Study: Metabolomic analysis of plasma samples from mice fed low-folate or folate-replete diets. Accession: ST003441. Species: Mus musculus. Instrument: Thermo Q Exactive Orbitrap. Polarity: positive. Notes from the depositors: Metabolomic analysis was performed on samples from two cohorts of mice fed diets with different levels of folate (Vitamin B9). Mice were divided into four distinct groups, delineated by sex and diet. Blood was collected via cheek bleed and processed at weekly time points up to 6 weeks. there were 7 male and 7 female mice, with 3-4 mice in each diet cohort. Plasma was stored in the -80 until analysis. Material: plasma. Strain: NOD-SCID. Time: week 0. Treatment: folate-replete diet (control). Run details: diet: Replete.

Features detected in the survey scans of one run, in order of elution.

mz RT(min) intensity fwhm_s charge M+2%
254.131 3.38 1.1e5 7 - -
391.157 3.38 9.9e4 15 - -
325.139 3.38 9.8e4 13 - -
251.000 3.38 9.1e4 8 - -
193.095 3.38 8.5e4 10 - -
193.122 3.38 8.0e4 13 - -
181.122 3.38 7.3e4 6 - -
200.128 3.40 2.7e5 71 - -
146.081 3.40 1.4e5 35 - -
200.165 3.40 1.4e5 32 - -
135.060 3.40 1.0e5 104 - -
141.085 3.40 9.8e4 6 - -
213.160 3.40 8.0e4 15 - -
285.102 3.40 7.9e4 7 - -
131.086 3.40 7.3e4 7 - -
212.105 3.42 3.0e5 29 - -
140.107 3.42 2.4e5 32 - -
135.107 3.42 1.8e5 16 - -
242.284 3.42 1.2e5 59 - -
212.081 3.42 1.2e5 9 - -
523.359 3.42 8.5e4 6 - -
91.075 3.42 8.2e4 10 - -
169.097 3.42 8.2e4 23 - -
151.075 3.44 2.3e5 30 - -
154.086 3.44 1.5e5 32 - -
120.081 3.44 7.5e4 13 - -
194.085 3.46 6.5e5 62 - -
168.069 3.46 5.5e5 39 - -
263.103 3.46 3.0e5 24 - -
269.150 3.46 2.1e5 32 - -
263.139 3.46 1.3e5 37 - -
139.087 3.46 1.1e5 96 - -
162.076 3.46 9.8e4 11 - -
156.077 3.46 9.7e4 25 - -
120.056 3.46 8.5e4 25 - -
447.092 3.48 2.4e5 29 - -
452.737 3.48 1.9e5 38 - -
156.063 3.48 1.7e5 13 - -
127.039 3.50 3.2e5 18 - -
501.337 3.50 9.1e4 18 - -
